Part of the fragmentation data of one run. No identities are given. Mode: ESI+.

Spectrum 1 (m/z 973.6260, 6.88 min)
[[104.1073,22%]; [123.0424,10%]; [137.0554,5%]; [181.0808,9%]; [184.0727,27%]; [195.0955,5%]; [197.0768,6%]; [255.1180,6%]; [483.2492,11%]; [484.2533,7%]; [502.3301,5%]; [520.3394,100%]; [521.3430,28%]; [522.3459,11%]; [541.3170,6%]; [542.3196,45%]; [543.3278,9%]; [558.2903,6%]]

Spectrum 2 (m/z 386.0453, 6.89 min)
[[119.0865,3%]; [121.1021,3%]; [162.0350,5%]; [163.0435,12%]; [164.0372,4%]; [175.0334,11%]; [176.0401,5%]; [189.0494,5%]; [190.0570,4%]; [219.0575,6%]; [220.0666,20%]; [221.0712,3%]; [255.1187,3%]; [298.9789,6%]; [342.0160,22%]; [343.0219,4%]; [344.0151,3%]; [386.0452,100%]]

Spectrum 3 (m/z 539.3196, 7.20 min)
[[104.1069,12%]; [485.2645,9%]; [537.3411,100%]; [539.3206,28%]]

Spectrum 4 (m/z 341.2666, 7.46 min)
[[79.0531,8%]; [95.0853,8%]; [121.0613,13%]; [121.1021,5%]; [123.0419,11%]; [123.0786,12%]; [137.0922,5%]; [153.0533,5%]; [169.0491,6%]; [171.0332,8%]; [182.0856,6%]; [183.0666,8%]; [193.0845,9%]; [197.0777,5%]; [209.0754,16%]; [235.1292,8%]; [341.2662,100%]]

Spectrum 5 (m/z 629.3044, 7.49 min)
[[120.9658,11%]; [123.0404,12%]; [123.0804,11%]; [137.0565,8%]; [173.0748,37%]; [181.0835,15%]; [193.0853,11%]; [197.0770,15%]; [209.0796,15%]; [253.1040,9%]; [311.1456,8%]; [325.1602,8%]; [337.2735,28%]; [338.2819,10%]; [341.1588,10%]; [439.2215,9%]; [457.2333,100%]; [458.2346,15%]]

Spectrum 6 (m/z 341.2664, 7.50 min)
[[95.0879,4%]; [113.0630,4%]; [123.0419,7%]; [137.0602,4%]; [137.0970,8%]; [139.0057,10%]; [149.0958,4%]; [175.1448,4%]; [181.0860,5%]; [183.0617,8%]; [183.0844,4%]; [193.0832,5%]; [197.0763,5%]; [209.0798,11%]; [237.1074,5%]; [239.0878,4%]; [255.1253,4%]; [341.2654,100%]]

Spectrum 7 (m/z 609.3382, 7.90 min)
[[123.0410,7%]; [137.0567,6%]; [164.0832,4%]; [173.0736,5%]; [193.0840,5%]; [195.0969,4%]; [197.0789,5%]; [237.1088,4%]; [251.1237,3%]; [255.1202,4%]; [267.1194,4%]; [271.1165,5%]; [279.1209,3%]; [295.1519,4%]; [309.1323,4%]; [353.1528,3%]; [607.3177,4%]; [609.3420,100%]]

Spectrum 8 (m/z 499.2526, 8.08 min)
[[123.0410,100%]; [137.0589,36%]; [138.0626,27%]; [165.0523,39%]; [177.0881,44%]; [181.0849,34%]; [184.0735,40%]; [193.0850,39%]; [195.0965,40%]; [197.0774,30%]; [209.0764,77%]; [237.1101,47%]; [251.1231,33%]; [267.1183,33%]; [271.1165,42%]; [283.1159,37%]; [295.1487,32%]; [319.1974,33%]]

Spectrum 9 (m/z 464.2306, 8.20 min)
[[149.0467,8%]; [167.9932,100%]; [168.9979,10%]; [169.9890,12%]; [207.0317,33%]; [223.0637,44%]; [224.0627,12%]; [225.0431,47%]; [226.0441,12%]; [227.0423,11%]; [265.0174,8%]; [266.9984,10%]; [281.0509,74%]; [282.0501,17%]; [283.0462,11%]; [299.0612,56%]; [300.0626,18%]; [301.0587,10%]]

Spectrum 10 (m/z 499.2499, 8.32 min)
[[123.0407,45%]; [137.0573,20%]; [165.0531,13%]; [177.0883,13%]; [181.0833,18%]; [184.0726,12%]; [193.0856,12%]; [195.1000,26%]; [197.0773,15%]; [209.0801,25%]; [223.0894,13%]; [237.1091,23%]; [253.1037,21%]; [267.1212,13%]; [293.1347,13%]; [441.2184,25%]; [442.2221,11%]; [497.2786,100%]]

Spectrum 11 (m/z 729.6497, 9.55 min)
[[184.0731,14%]; [354.3378,13%]; [376.3191,100%]; [377.3215,24%]]

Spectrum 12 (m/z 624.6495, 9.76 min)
[[312.3265,81%]; [313.3298,18%]; [477.9898,5%]; [540.0070,12%]; [558.0173,5%]; [622.0297,100%]; [623.0320,19%]]

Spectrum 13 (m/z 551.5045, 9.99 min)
[[109.1024,30%]; [123.0413,100%]; [137.0574,34%]; [179.0689,32%]; [181.0831,36%]; [193.0822,58%]; [195.1004,45%]; [197.0780,51%]; [205.0837,30%]; [209.0795,44%]; [237.1101,32%]; [279.1194,32%]; [295.1148,42%]; [295.1512,35%]; [307.1512,31%]; [309.1632,30%]; [323.1495,39%]; [551.5033,97%]]

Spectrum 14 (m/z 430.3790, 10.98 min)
[[95.0858,5%]; [97.0645,5%]; [109.0650,5%]; [123.0796,10%]; [137.0953,9%]; [149.0947,11%]; [163.1122,11%]; [164.0830,11%]; [165.0903,100%]; [166.0936,13%]; [167.9938,8%]; [175.1113,5%]; [177.0897,13%]; [191.1055,9%]; [205.1218,14%]; [209.0778,8%]; [219.1390,8%]; [430.3794,13%]]

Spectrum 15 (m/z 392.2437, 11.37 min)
[[95.0853,5%]; [109.0653,6%]; [149.0232,17%]; [167.9932,100%]; [168.9976,10%]; [169.9917,4%]; [223.0928,5%]; [333.1745,7%]; [335.1797,4%]; [392.2455,13%]]

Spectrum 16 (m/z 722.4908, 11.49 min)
[[439.2043,14%]; [440.2097,5%]; [495.2666,84%]; [496.2709,29%]; [497.2748,4%]; [551.3293,98%]; [552.3324,35%]; [553.3365,6%]; [607.3909,100%]; [608.3952,40%]; [609.3984,9%]; [663.4539,77%]; [664.4574,34%]; [665.4611,8%]; [685.4362,32%]; [686.4418,8%]]

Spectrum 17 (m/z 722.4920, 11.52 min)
[[439.2041,15%]; [440.2081,5%]; [495.2669,85%]; [496.2701,26%]; [497.2731,5%]; [551.3295,100%]; [552.3325,37%]; [553.3356,7%]; [607.3917,88%]; [608.3956,35%]; [609.3990,7%]; [663.4540,58%]; [664.4580,28%]; [665.4615,6%]; [685.4373,29%]; [686.4399,6%]]

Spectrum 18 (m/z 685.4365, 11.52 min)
[[123.0418,1%]; [685.4362,100%]]

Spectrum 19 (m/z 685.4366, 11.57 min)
[[685.4368,100%]]

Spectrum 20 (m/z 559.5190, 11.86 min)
[[95.0865,4%]; [109.0649,4%]; [123.0415,6%]; [123.0808,3%]; [132.1029,4%]; [137.0573,4%]; [139.0724,4%]; [169.0842,3%]; [181.0847,5%]; [183.0980,3%]; [195.1016,4%]; [197.0773,5%]; [209.0793,6%]; [217.1034,7%]; [251.1249,4%]; [255.1192,4%]; [329.1545,5%]; [559.5176,100%]]

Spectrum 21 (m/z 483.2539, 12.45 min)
[[121.0622,33%]; [123.0410,100%]; [137.0572,42%]; [163.0694,22%]; [179.0672,26%]; [181.0843,42%]; [193.0819,51%]; [195.0998,33%]; [197.0766,36%]; [209.0798,54%]; [221.1131,20%]; [223.0927,39%]; [235.1299,41%]; [237.1100,72%]; [255.1213,24%]; [295.1508,21%]; [481.2584,23%]; [483.2604,24%]]

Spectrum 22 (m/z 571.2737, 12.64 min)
[[123.0418,100%]; [137.0561,41%]; [181.0835,51%]; [195.1006,37%]; [197.0774,59%]; [209.0766,38%]; [211.0931,25%]; [223.0937,32%]; [237.1092,59%]; [251.1258,30%]; [253.1016,25%]; [267.1198,23%]; [295.1523,45%]; [311.1469,47%]; [313.1615,30%]; [323.1479,25%]; [329.1562,52%]; [569.2688,25%]]

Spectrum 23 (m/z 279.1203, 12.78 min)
[[138.0918,9%]; [163.0739,7%]; [165.0882,18%]; [177.0882,9%]; [191.1058,12%]; [205.0860,8%]; [221.1157,36%]; [222.1203,7%]; [223.0962,10%]; [223.1291,9%]; [233.1170,10%]; [277.1044,27%]; [277.1418,22%]; [277.1765,51%]; [279.1190,100%]]

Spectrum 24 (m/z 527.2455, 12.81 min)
[[123.0412,87%]; [137.0570,40%]; [181.0811,52%]; [193.0823,37%]; [195.0986,30%]; [197.0796,25%]; [207.0974,27%]; [209.0776,100%]; [211.0918,23%]; [221.1162,28%]; [223.0949,43%]; [235.1303,23%]; [237.1106,54%]; [249.1110,24%]; [267.1204,39%]; [281.1329,24%]; [283.1146,33%]; [295.1534,31%]]

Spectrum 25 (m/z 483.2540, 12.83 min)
[[121.0629,18%]; [123.0409,100%]; [137.0555,41%]; [163.0734,19%]; [177.0877,24%]; [179.0667,31%]; [181.0829,28%]; [193.0849,26%]; [209.0792,34%]; [221.1149,24%]; [223.0936,46%]; [235.1283,18%]; [237.1089,60%]; [251.1238,20%]; [295.1163,19%]; [295.1494,20%]; [481.2574,24%]; [483.2549,22%]]

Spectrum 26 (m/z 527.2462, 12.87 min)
[[123.0416,100%]; [137.0565,23%]; [179.0688,22%]; [181.0825,51%]; [193.0832,43%]; [195.0978,39%]; [197.0770,52%]; [207.0983,38%]; [209.0774,57%]; [221.1154,27%]; [223.0936,44%]; [235.1319,33%]; [237.1095,27%]; [265.1031,26%]; [267.1203,36%]; [279.1163,27%]; [283.1137,21%]; [525.2944,27%]]

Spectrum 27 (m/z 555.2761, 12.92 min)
[[123.0418,100%]; [137.0579,22%]; [179.0678,30%]; [181.0830,58%]; [193.0838,28%]; [195.0998,28%]; [197.0784,31%]; [209.0790,32%]; [223.0957,28%]; [235.1300,20%]; [237.1095,68%]; [251.1253,25%]; [255.1211,26%]; [267.1211,33%]; [295.1162,36%]; [295.1518,36%]; [311.1484,29%]; [553.2844,33%]]

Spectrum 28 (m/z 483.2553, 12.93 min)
[[121.0622,40%]; [123.0412,100%]; [137.0573,54%]; [177.0893,36%]; [181.0820,59%]; [193.0847,39%]; [195.0993,27%]; [209.0787,60%]; [221.1163,29%]; [223.0932,45%]; [235.1295,36%]; [237.1106,89%]; [251.1240,30%]; [255.1196,26%]; [295.1518,37%]; [351.1793,33%]; [481.2461,35%]; [483.2556,31%]]

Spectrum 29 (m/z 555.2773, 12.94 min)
[[121.0627,34%]; [123.0416,100%]; [137.0574,57%]; [177.0877,33%]; [179.0685,33%]; [181.0835,57%]; [193.0816,32%]; [195.0977,50%]; [197.0775,57%]; [209.0779,43%]; [223.0954,34%]; [237.1097,61%]; [267.1198,35%]; [295.1530,40%]; [307.1505,29%]; [311.1458,44%]; [351.1771,36%]; [553.2870,48%]]

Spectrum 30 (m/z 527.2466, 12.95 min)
[[123.0415,81%]; [165.0514,24%]; [179.0678,31%]; [181.0830,41%]; [193.0842,37%]; [195.0970,25%]; [197.0800,39%]; [209.0775,100%]; [223.0954,38%]; [235.1307,23%]; [237.1091,35%]; [251.1253,26%]; [265.1044,37%]; [267.1201,51%]; [271.1151,27%]; [283.1162,24%]; [295.1512,30%]; [525.2913,37%]]

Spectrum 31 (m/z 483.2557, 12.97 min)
[[123.0419,100%]; [137.0567,52%]; [179.0685,46%]; [179.1054,29%]; [181.0823,50%]; [193.0843,47%]; [195.0992,31%]; [197.0791,40%]; [209.0770,54%]; [221.1146,35%]; [223.0946,71%]; [235.1292,39%]; [237.1094,73%]; [251.1250,38%]; [267.1219,31%]; [295.1526,38%]; [351.1764,29%]; [481.2401,59%]]

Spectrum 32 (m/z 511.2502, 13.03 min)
[[123.0417,100%]; [137.0561,45%]; [179.0662,39%]; [181.0825,60%]; [193.0836,56%]; [197.0785,45%]; [207.0988,31%]; [209.0783,70%]; [223.0947,39%]; [237.1111,65%]; [251.1226,32%]; [253.1044,33%]; [265.1053,32%]; [267.1211,55%]; [323.1442,37%]; [509.2545,71%]; [509.2944,29%]; [511.2517,35%]]

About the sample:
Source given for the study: food metagenome
MS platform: maXis
Extract: ethanol
Method: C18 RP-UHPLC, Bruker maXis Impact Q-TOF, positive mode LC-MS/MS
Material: food and beverage
Project: Global Foodomics dataset 3500
